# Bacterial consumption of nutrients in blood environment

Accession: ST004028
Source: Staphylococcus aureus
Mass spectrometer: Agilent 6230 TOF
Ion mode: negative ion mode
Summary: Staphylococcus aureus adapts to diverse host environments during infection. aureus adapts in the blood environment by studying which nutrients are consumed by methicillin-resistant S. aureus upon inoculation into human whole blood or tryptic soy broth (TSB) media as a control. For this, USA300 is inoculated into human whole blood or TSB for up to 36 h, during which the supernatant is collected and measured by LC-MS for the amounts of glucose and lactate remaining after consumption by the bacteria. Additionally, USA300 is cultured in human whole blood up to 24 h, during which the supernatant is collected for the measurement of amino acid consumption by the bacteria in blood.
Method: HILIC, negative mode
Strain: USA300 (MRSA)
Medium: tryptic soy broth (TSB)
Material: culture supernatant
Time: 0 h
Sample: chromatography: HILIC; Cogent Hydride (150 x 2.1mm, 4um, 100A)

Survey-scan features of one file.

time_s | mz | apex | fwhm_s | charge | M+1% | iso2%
698 | 351.088 | 8.6e3 | 11 | - | - | -
698 | 278.964 | 7.6e3 | 19 | - | - | -
698 | 111.860 | 7.5e3 | 8 | - | - | -
698 | 299.052 | 7.3e3 | 14 | - | - | -
698 | 393.185 | 7.2e3 | 9 | - | - | -
698 | 584.289 | 6.3e3 | 8 | - | - | -
698 | 649.336 | 6.2e3 | 12 | - | - | -
699 | 337.163 | 5.0e4 | 10 | - | - | -
699 | 386.239 | 4.0e4 | 8 | - | - | -
699 | 507.265 | 3.0e4 | 6 | - | - | -
699 | 402.230 | 2.7e4 | 10 | - | - | -
699 | 517.283 | 2.7e4 | 8 | - | - | -
699 | 407.216 | 2.6e4 | 7 | - | - | -
699 | 415.182 | 2.2e4 | 10 | - | - | -
699 | 326.147 | 2.1e4 | 14 | - | - | -
699 | 477.252 | 1.9e4 | 12 | - | - | -
699 | 575.294 | 1.7e4 | 6 | - | - | -
699 | 586.352 | 1.7e4 | 8 | - | - | -
699 | 492.258 | 1.6e4 | 7 | - | - | -
699 | 539.279 | 1.5e4 | 15 | - | - | -
699 | 618.330 | 1.3e4 | 11 | - | - | -
699 | 245.024 | 1.3e4 | 14 | - | - | -
699 | 474.241 | 1.3e4 | 8 | - | - | -
699 | 353.172 | 1.2e4 | 6 | - | - | -
699 | 443.261 | 1.2e4 | 12 | - | - | -
699 | 468.222 | 1.2e4 | 12 | - | - | -
699 | 496.249 | 1.1e4 | 8 | - | - | -
699 | 362.130 | 1.1e4 | 13 | - | - | -
699 | 566.289 | 1.1e4 | 7 | - | - | -
699 | 410.194 | 9.9e3 | 15 | - | - | -
699 | 518.277 | 9.6e3 | 12 | - | - | -
699 | 491.263 | 9.4e3 | 7 | - | - | -
699 | 497.302 | 8.8e3 | 14 | - | - | -
699 | 700.333 | 8.6e3 | 5 | - | - | -
699 | 316.947 | 8.5e3 | 11 | - | - | -
699 | 449.243 | 7.5e3 | 5 | - | - | -
699 | 323.076 | 7.2e3 | 22 | - | - | -
699 | 689.348 | 7.1e3 | 5 | - | - | -
699 | 677.333 | 7.0e3 | 12 | - | - | -
699 | 430.226 | 6.6e3 | 4 | - | - | -
699 | 610.320 | 6.5e3 | 5 | - | - | -
699 | 218.960 | 6.3e3 | 12 | - | - | -
699 | 306.918 | 6.3e3 | 15 | - | - | -
700 | 546.262 | 3.8e4 | 14 | - | - | -
700 | 422.216 | 3.6e4 | 9 | - | - | -
700 | 654.364 | 2.5e4 | 21 | 1 | 44 | -
700 | 296.133 | 2.4e4 | 5 | - | - | -
700 | 683.401 | 2.4e4 | 9 | - | - | -
700 | 438.208 | 2.2e4 | 16 | - | - | -
700 | 190.037 | 2.0e4 | 16 | - | - | -
700 | 392.158 | 1.7e4 | 15 | - | - | -
700 | 473.267 | 1.7e4 | 16 | - | - | -
700 | 457.276 | 1.6e4 | 12 | - | - | -
700 | 522.273 | 1.6e4 | 12 | - | - | -
700 | 424.209 | 1.4e4 | 6 | - | - | -
700 | 460.230 | 1.3e4 | 6 | 1 | 48 | -
700 | 459.246 | 1.0e4 | 7 | - | - | -
700 | 503.256 | 1.0e4 | 7 | - | - | -
700 | 230.121 | 9.3e3 | 5 | - | - | -
700 | 348.169 | 9.2e3 | 7 | - | - | -
700 | 690.312 | 7.7e3 | 4 | - | - | -
700 | 192.035 | 7.7e3 | 15 | - | - | -
700 | 403.160 | 7.0e3 | 7 | - | - | -
700 | 349.060 | 6.6e3 | 8 | - | - | -
700 | 319.068 | 6.2e3 | 5 | - | - | -
701 | 526.250 | 5.1e4 | 13 | - | - | -
701 | 543.296 | 4.5e4 | 9 | 1 | 42 | -
701 | 1158.093 | 3.2e4 | 30 | - | - | -
701 | 312.129 | 2.4e4 | 10 | - | - | -
701 | 375.137 | 2.3e4 | 17 | - | - | -
701 | 348.109 | 2.0e4 | 9 | - | - | -
701 | 1134.651 | 2.0e4 | 20 | 1 | 65 | 29
701 | 598.352 | 1.1e4 | 11 | - | - | -
701 | 1156.633 | 1.1e4 | 11 | 1 | 68 | -
701 | 630.334 | 8.0e3 | 8 | - | - | -
701 | 439.203 | 7.3e3 | 7 | - | - | -
701 | 577.302 | 7.3e3 | 10 | - | - | -
702 | 314.132 | 2.8e4 | 10 | - | - | -
702 | 417.163 | 2.8e4 | 9 | - | - | -
702 | 268.053 | 2.2e4 | 20 | - | - | -
702 | 506.227 | 2.0e4 | 9 | - | - | -
702 | 382.183 | 2.0e4 | 4 | - | - | -
702 | 554.301 | 1.9e4 | 7 | - | - | -
702 | 808.398 | 1.9e4 | 10 | 1 | 52 | -
702 | 508.257 | 1.7e4 | 9 | - | - | -
702 | 414.242 | 1.3e4 | 5 | - | - | -
702 | 341.217 | 1.2e4 | 9 | - | - | -
702 | 509.245 | 1.2e4 | 11 | - | - | -
702 | 535.247 | 1.2e4 | 16 | 1 | 49 | -
702 | 356.155 | 1.1e4 | 14 | - | - | -
702 | 419.163 | 1.0e4 | 10 | - | - | -
702 | 409.198 | 8.7e3 | 15 | - | - | -
702 | 350.104 | 7.5e3 | 10 | - | - | -
702 | 616.311 | 7.2e3 | 7 | - | - | -
702 | 441.054 | 6.4e3 | 13 | - | - | -
703 | 463.285 | 4.2e4 | 6 | 1 | 25 | -
703 | 463.201 | 2.3e4 | 15 | - | - | -
703 | 650.351 | 1.5e4 | 11 | - | - | -
703 | 588.330 | 1.4e4 | 16 | - | - | -
703 | 472.242 | 1.4e4 | 4 | - | - | -
703 | 513.300 | 1.1e4 | 10 | - | - | -
703 | 262.078 | 7.4e3 | 10 | - | - | -
704 | 352.110 | 4.9e4 | 7 | - | - | -
704 | 339.091 | 4.1e4 | 17 | 1 | 18 | -
704 | 433.275 | 2.8e4 | 6 | - | - | -
704 | 353.157 | 2.0e4 | 12 | - | - | -
704 | 476.219 | 1.5e4 | 8 | - | - | -
704 | 317.180 | 1.3e4 | 11 | - | - | -
704 | 388.216 | 1.1e4 | 9 | - | - | -
704 | 351.083 | 9.0e3 | 32 | - | - | -
704 | 1021.613 | 7.7e3 | 16 | - | - | -
704 | 787.433 | 6.7e3 | 6 | - | - | -
705 | 382.120 | 5.7e4 | 10 | - | - | -
705 | 454.232 | 4.6e4 | 8 | - | - | -
705 | 298.150 | 3.7e4 | 8 | 1 | 17 | -
705 | 408.201 | 3.0e4 | 21 | - | - | -
705 | 277.069 | 2.7e4 | 18 | - | - | -
705 | 490.245 | 2.4e4 | 8 | - | - | -
705 | 600.321 | 1.9e4 | 9 | 1 | 38 | -
705 | 365.109 | 1.7e4 | 20 | - | - | -
705 | 394.184 | 1.5e4 | 14 | - | - | -
705 | 279.128 | 1.4e4 | 6 | - | - | -
705 | 479.274 | 1.2e4 | 7 | - | - | -
705 | 666.294 | 1.1e4 | 9 | - | - | -
705 | 398.248 | 1.1e4 | 5 | - | - | -
705 | 274.092 | 1.1e4 | 10 | - | - | -
705 | 358.204 | 1.0e4 | 9 | - | - | -
705 | 396.195 | 1.0e4 | 5 | - | - | -
705 | 355.152 | 9.8e3 | 12 | - | - | -
705 | 426.201 | 8.7e3 | 4 | - | - | -
705 | 589.319 | 7.6e3 | 19 | - | - | -
705 | 275.043 | 7.3e3 | 6 | - | - | -
705 | 610.311 | 6.6e3 | 10 | - | - | -
706 | 855.493 | 4.8e4 | 9 | 1 | 44 | 17
706 | 367.154 | 2.7e4 | 9 | - | - | -
706 | 470.227 | 2.5e4 | 12 | - | - | -
706 | 448.231 | 2.0e4 | 11 | - | - | -
706 | 374.069 | 1.7e4 | 24 | - | - | -
706 | 691.379 | 1.6e4 | 8 | 1 | 45 | -
706 | 208.932 | 1.4e4 | 11 | - | - | -
706 | 279.068 | 1.0e4 | 18 | - | - | -
706 | 575.311 | 9.7e3 | 7 | - | - | -
706 | 287.169 | 8.7e3 | 7 | - | - | -
706 | 459.252 | 8.6e3 | 5 | - | - | -
706 | 247.058 | 8.1e3 | 22 | - | - | -
707 | 580.203 | 4.8e4 | 9 | 1 | 30 | 13
707 | 346.124 | 4.0e4 | 14 | - | - | -
707 | 112.039 | 2.8e4 | 23 | - | - | -
707 | 704.310 | 1.8e4 | 14 | 1 | 45 | 27
707 | 323.147 | 1.5e4 | 13 | - | - | -
707 | 172.941 | 1.1e4 | 21 | - | - | -
707 | 440.211 | 9.6e3 | 21 | - | - | -
707 | 752.385 | 9.5e3 | 9 | - | - | -
707 | 342.140 | 9.4e3 | 18 | - | - | -
707 | 350.181 | 8.8e3 | 12 | - | - | -
707 | 677.352 | 8.3e3 | 7 | - | - | -
707 | 529.215 | 8.1e3 | 6 | - | - | -
707 | 248.041 | 6.5e3 | 17 | - | - | -
707 | 437.185 | 6.5e3 | 15 | - | - | -
707 | 291.091 | 6.4e3 | 6 | - | - | -
708 | 682.326 | 4.9e4 | 13 | 1 | 40 | 20
708 | 512.218 | 2.9e4 | 10 | 1 | 26 | -
708 | 502.190 | 2.6e4 | 14 | - | - | -
708 | 889.463 | 1.6e4 | 6 | 1 | 55 | -
708 | 911.444 | 1.0e4 | 7 | - | - | -
708 | 606.283 | 9.4e3 | 43 | - | - | -
708 | 503.228 | 9.4e3 | 6 | - | - | -
708 | 570.177 | 8.1e3 | 10 | - | - | -
708 | 396.185 | 6.9e3 | 5 | - | - | -
708 | 670.337 | 6.7e3 | 8 | - | - | -
709 | 424.197 | 1.8e4 | 13 | - | - | -
709 | 210.966 | 1.7e4 | 46 | - | - | -
709 | 542.215 | 8.7e3 | 14 | - | - | -
709 | 280.961 | 8.5e3 | 20 | - | - | -
709 | 413.178 | 6.5e3 | 6 | - | - | -
709 | 282.959 | 6.3e3 | 19 | - | - | -
710 | 293.049 | 3.6e4 | 62 | - | - | -
710 | 531.259 | 2.4e4 | 11 | 1 | 35 | -
710 | 464.202 | 9.1e3 | 7 | - | - | -
710 | 1064.483 | 7.2e3 | 12 | 1 | 69 | -
711 | 202.118 | 2.9e4 | 13 | 1 | 14 | -
711 | 370.138 | 2.2e4 | 8 | - | - | -
711 | 422.147 | 2.2e4 | 13 | - | - | -
711 | 383.166 | 1.7e4 | 5 | 1 | 25 | 37
711 | 749.296 | 1.4e4 | 10 | 1 | 41 | -
711 | 240.091 | 1.4e4 | 23 | - | - | -
711 | 701.331 | 1.3e4 | 7 | - | - | -
711 | 1042.502 | 1.1e4 | 11 | 1 | 58 | -
711 | 428.046 | 9.7e3 | 9 | - | - | -
711 | 90.138 | 9.0e3 | 10 | - | - | -
711 | 426.187 | 7.3e3 | 8 | - | - | -
711 | 341.138 | 6.7e3 | 13 | - | - | -
711 | 428.227 | 6.3e3 | 13 | - | - | -
712 | 370.088 | 5.4e4 | 8 | 1 | 17 | -
712 | 494.195 | 2.7e4 | 8 | - | - | -
712 | 339.137 | 2.3e4 | 12 | - | - | -
712 | 360.059 | 2.3e4 | 9 | - | - | -
712 | 316.111 | 2.3e4 | 9 | 1 | 20 | -
712 | 438.075 | 1.4e4 | 9 | - | - | -
712 | 549.176 | 9.3e3 | 6 | - | - | -
712 | 564.250 | 7.5e3 | 9 | - | - | -
712 | 552.156 | 7.4e3 | 7 | - | - | -
712 | 627.192 | 7.4e3 | 5 | - | - | -
712 | 716.322 | 6.6e3 | 8 | 2 | 60 | -
713 | 294.067 | 3.5e4 | 8 | - | - | -
713 | 304.088 | 2.1e4 | 8 | - | - | -
713 | 354.063 | 1.3e4 | 8 | - | - | -
713 | 382.107 | 1.1e4 | 6 | - | - | -
713 | 306.082 | 1.0e4 | 8 | - | - | -
713 | 629.259 | 9.3e3 | 12 | - | - | -
713 | 378.186 | 9.1e3 | 27 | - | - | -
713 | 362.058 | 8.3e3 | 9 | - | - | -
713 | 1037.996 | 7.8e3 | 40 | - | - | -
713 | 407.176 | 7.4e3 | 9 | - | - | -
713 | 399.167 | 6.9e3 | 12 | - | - | -
713 | 495.215 | 6.7e3 | 9 | - | - | -
713 | 350.030 | 6.5e3 | 6 | - | - | -
713 | 753.364 | 6.3e3 | 5 | - | - | -
715 | 144.922 | 4.1e4 | 54 | 1 | 17 | -
715 | 134.889 | 3.4e4 | 10 | 1 | 12 | -
715 | 369.150 | 1.2e4 | 6 | - | - | -
716 | 228.058 | 1.2e4 | 7 | - | - | -
716 | 335.065 | 6.9e3 | 15 | - | - | -
717 | 396.113 | 1.9e4 | 8 | - | - | -
718 | 176.825 | 4.8e4 | 12 | - | - | -
718 | 520.220 | 1.7e4 | 10 | 1 | 33 | -
718 | 248.849 | 1.1e4 | 15 | - | - | -
718 | 246.852 | 9.4e3 | 11 | - | - | -
718 | 340.082 | 7.2e3 | 6 | - | - | -
718 | 184.857 | 6.9e3 | 13 | - | - | -
718 | 138.867 | 6.7e3 | 16 | - | - | -
719 | 180.861 | 2.2e4 | 13 | 1 | 13 | 70
719 | 778.481 | 1.2e4 | 15 | 1 | 48 | -
719 | 388.183 | 9.5e3 | 13 | - | - | -
719 | 175.827 | 9.2e3 | 12 | - | - | -
719 | 250.848 | 7.2e3 | 12 | - | - | -
719 | 148.949 | 6.5e3 | 17 | - | - | -
720 | 301.161 | 6.3e3 | 17 | - | - | -
721 | 760.398 | 2.5e4 | 13 | - | - | -
721 | 178.862 | 2.4e4 | 12 | - | - | -
721 | 173.925 | 8.4e3 | 22 | - | - | -
722 | 403.200 | 8.3e3 | 14 | - | - | -
722 | 278.126 | 6.4e3 | 12 | - | - | -
723 | 174.955 | 3.0e4 | 15 | - | - | -
723 | 238.857 | 1.7e4 | 34 | - | - | -
723 | 240.854 | 1.3e4 | 33 | - | - | -
723 | 126.880 | 9.8e3 | 18 | - | - | -
723 | 128.877 | 6.5e3 | 13 | - | - | -
724 | 134.865 | 4.8e4 | 28 | - | - | -
724 | 541.252 | 1.5e4 | 16 | - | - | -
724 | 187.860 | 8.2e3 | 23 | - | - | -
724 | 232.917 | 7.2e3 | 9 | - | - | -
724 | 190.927 | 6.8e3 | 19 | - | - | -
725 | 551.279 | 1.1e4 | 16 | - | - | -
725 | 242.942 | 1.0e4 | 16 | - | - | -
725 | 868.416 | 7.8e3 | 13 | - | - | -
725 | 619.268 | 6.3e3 | 14 | 1 | 47 | -
726 | 402.198 | 3.6e4 | 18 | - | - | -
726 | 519.268 | 1.8e4 | 15 | - | - | -
726 | 164.933 | 1.6e4 | 10 | - | - | -
726 | 521.262 | 8.1e3 | 17 | - | - | -
726 | 520.200 | 7.8e3 | 12 | - | - | -
726 | 597.280 | 6.4e3 | 13 | - | - | -
727 | 384.224 | 4.6e4 | 13 | 1 | 25 | -
727 | 800.429 | 2.4e4 | 12 | 1 | 39 | 17
727 | 836.412 | 1.3e4 | 11 | 1 | 46 | -
727 | 761.407 | 1.2e4 | 14 | 1 | 43 | -
727 | 647.334 | 1.1e4 | 11 | 1 | 35 | -
727 | 452.212 | 7.8e3 | 16 | 1 | 38 | -
727 | 520.265 | 7.3e3 | 12 | - | - | -
727 | 622.320 | 7.2e3 | 13 | - | - | -
727 | 721.386 | 7.0e3 | 18 | - | - | -
728 | 420.200 | 2.9e4 | 15 | 1 | 30 | 40
728 | 498.215 | 1.3e4 | 12 | - | - | -
728 | 858.387 | 1.2e4 | 13 | 1 | 52 | 50
728 | 442.183 | 9.7e3 | 15 | 1 | 33 | -
728 | 637.315 | 8.1e3 | 13 | - | - | -
729 | 995.493 | 2.0e4 | 11 | 1 | 54 | 22
729 | 112.937 | 1.5e4 | 27 | - | - | -
729 | 748.312 | 1.0e4 | 8 | - | - | -
729 | 166.924 | 6.8e3 | 25 | - | - | -
730 | 237.983 | 5.4e4 | 43 | 1 | 12 | -
730 | 523.323 | 4.8e4 | 12 | 1 | 31 | 7
730 | 559.299 | 2.1e4 | 14 | 1 | 36 | 45
730 | 581.278 | 1.3e4 | 18 | 1 | 38 | -
730 | 849.358 | 9.3e3 | 7 | - | - | -
730 | 591.309 | 8.0e3 | 13 | - | - | -
730 | 302.132 | 7.6e3 | 6 | - | - | -
730 | 339.143 | 7.5e3 | 16 | - | - | -
731 | 251.113 | 1.8e4 | 16 | 1 | 29 | -
731 | 502.225 | 8.1e3 | 10 | 1 | 33 | -
732 | 259.139 | 1.4e4 | 12 | - | - | -
733 | 470.279 | 2.7e4 | 14 | - | - | -
733 | 295.110 | 2.0e4 | 12 | - | - | -
733 | 365.108 | 1.1e4 | 13 | - | - | -
733 | 349.163 | 9.4e3 | 15 | - | - | -
733 | 583.273 | 8.8e3 | 16 | 1 | 44 | -
733 | 287.090 | 8.2e3 | 14 | - | - | -
733 | 239.980 | 7.5e3 | 31 | - | - | -
733 | 297.112 | 6.8e3 | 8 | - | - | -
734 | 598.287 | 7.4e3 | 7 | - | - | -
734 | 491.238 | 7.4e3 | 13 | 1 | 47 | -
735 | 309.132 | 2.9e4 | 8 | 1 | 21 | 34
735 | 360.187 | 2.9e4 | 10 | 1 | 21 | -
735 | 396.164 | 2.8e4 | 10 | 1 | 22 | 40
735 | 527.236 | 1.8e4 | 13 | 1 | 29 | 40
735 | 798.292 | 9.1e3 | 10 | 1 | 48 | 47
735 | 1021.613 | 8.7e3 | 22 | - | - | -
735 | 505.252 | 6.3e3 | 17 | - | - | -
736 | 740.332 | 2.5e4 | 10 | 1 | 44 | 15
736 | 273.155 | 2.0e4 | 9 | - | - | -
736 | 537.264 | 1.0e4 | 16 | - | - | -
736 | 707.373 | 7.9e3 | 13 | 1 | 46 | -
736 | 410.181 | 7.7e3 | 15 | - | - | -
736 | 511.253 | 7.3e3 | 7 | - | - | -
736 | 645.340 | 6.5e3 | 16 | 1 | 38 | -
736 | 471.275 | 6.2e3 | 11 | - | - | -
737 | 546.278 | 1.3e4 | 13 | 1 | 38 | -
737 | 693.333 | 1.3e4 | 9 | 1 | 43 | -
738 | 829.384 | 7.4e3 | 8 | - | - | -
738 | 366.152 | 6.4e3 | 15 | - | - | -
739 | 153.867 | 1.2e4 | 25 | - | - | -
739 | 116.927 | 9.4e3 | 51 | - | - | -
739 | 267.121 | 8.1e3 | 15 | - | - | -
739 | 631.328 | 7.4e3 | 13 | - | - | -
741 | 134.889 | 3.7e4 | 19 | 1 | 13 | 41
742 | 735.295 | 3.2e4 | 7 | 1 | 41 | 39
742 | 745.324 | 1.3e4 | 7 | 1 | 45 | -
742 | 915.434 | 1.0e4 | 8 | 1 | 45 | -
742 | 775.302 | 8.2e3 | 11 | 1 | 43 | -
742 | 483.199 | 7.7e3 | 10 | - | - | -
742 | 793.255 | 7.5e3 | 8 | 1 | 51 | 80
742 | 524.221 | 7.3e3 | 8 | 1 | 35 | -
742 | 937.417 | 7.3e3 | 8 | 1 | 62 | -
742 | 762.346 | 6.8e3 | 10 | - | - | -
742 | 803.282 | 6.2e3 | 8 | 1 | 57 | 53
742 | 797.280 | 6.2e3 | 9 | - | - | -
743 | 255.821 | 2.3e4 | 19 | 1 | 14 | 95
743 | 83.975 | 9.3e3 | 39 | - | - | -
744 | 195.810 | 8.4e3 | 25 | - | - | -
745 | 309.086 | 2.7e4 | 11 | 1 | 18 | 29
745 | 136.862 | 1.9e4 | 34 | - | - | -
745 | 163.895 | 1.5e4 | 38 | - | - | -
745 | 259.815 | 8.9e3 | 18 | - | - | -
745 | 155.865 | 7.2e3 | 27 | - | - | -
746 | 158.845 | 4.4e4 | 34 | - | - | -
746 | 1080.604 | 1.8e4 | 7 | 1 | 57 | 23
746 | 197.807 | 1.3e4 | 15 | - | - | -
746 | 207.835 | 9.1e3 | 24 | - | - | -
747 | 132.867 | 4.4e4 | 51 | - | - | -
747 | 387.102 | 1.9e4 | 13 | - | - | -
747 | 205.838 | 9.0e3 | 37 | - | - | -
747 | 378.918 | 7.0e3 | 75 | - | - | -
750 | 826.406 | 1.0e4 | 7 | 1 | 49 | -
750 | 137.006 | 6.4e3 | 8 | - | - | -
751 | 327.141 | 5.2e4 | 7 | 1 | 19 | -
751 | 310.150 | 1.9e4 | 9 | 1 | 20 | -
751 | 521.247 | 6.9e3 | 7 | - | - | -
751 | 429.166 | 6.8e3 | 5 | - | - | -
752 | 502.244 | 4.2e4 | 9 | 1 | 31 | -
752 | 164.945 | 3.7e4 | 20 | - | - | -
752 | 208.932 | 1.6e4 | 15 | - | - | -
752 | 264.145 | 7.3e3 | 9 | - | - | -
752 | 182.030 | 7.3e3 | 49 | - | - | -
753 | 630.345 | 3.4e4 | 5 | 1 | 36 | -
753 | 215.031 | 2.5e4 | 59 | - | - | -
753 | 652.325 | 1.6e4 | 5 | - | - | -
753 | 355.005 | 8.3e3 | 21 | - | - | -
754 | 209.973 | 1.2e4 | 15 | - | - | -
754 | 157.009 | 1.0e4 | 32 | - | - | -
754 | 462.179 | 9.4e3 | 4 | - | - | -
754 | 380.145 | 9.3e3 | 8 | - | - | -
754 | 232.931 | 9.0e3 | 12 | - | - | -
754 | 540.190 | 6.3e3 | 5 | - | - | -
755 | 460.222 | 3.2e4 | 5 | 1 | 27 | -
755 | 335.057 | 3.0e4 | 16 | 1 | 14 | 25
755 | 155.011 | 2.9e4 | 35 | - | - | -
755 | 263.095 | 2.4e4 | 6 | - | - | -
755 | 94.924 | 2.4e4 | 33 | - | - | -
755 | 413.065 | 2.3e4 | 6 | 1 | 20 | 38
755 | 210.964 | 1.7e4 | 9 | - | - | -
755 | 491.081 | 1.6e4 | 6 | 1 | 23 | -
755 | 357.038 | 1.5e4 | 20 | - | - | -
755 | 98.957 | 1.3e4 | 25 | - | - | -
755 | 537.172 | 1.1e4 | 6 | - | - | -
755 | 615.187 | 1.0e4 | 5 | 1 | 36 | -
755 | 217.030 | 1.0e4 | 55 | - | - | -
756 | 92.927 | 3.7e4 | 31 | - | - | -
756 | 129.974 | 1.6e4 | 10 | - | - | -
756 | 222.900 | 6.5e3 | 17 | - | - | -
757 | 305.077 | 4.5e4 | 25 | - | - | -
757 | 353.008 | 9.7e3 | 26 | - | - | -
757 | 126.954 | 8.2e3 | 16 | - | - | -
758 | 531.260 | 9.5e3 | 3 | - | - | -
758 | 306.926 | 9.0e3 | 20 | - | - | -
758 | 498.177 | 8.6e3 | 12 | - | - | -
760 | 682.790 | 1.4e4 | 4 | 2 | 71 | -
760 | 670.358 | 7.1e3 | 6 | - | - | -
760 | 1037.990 | 6.4e3 | 11 | - | - | -
760 | 441.052 | 6.3e3 | 22 | - | - | -
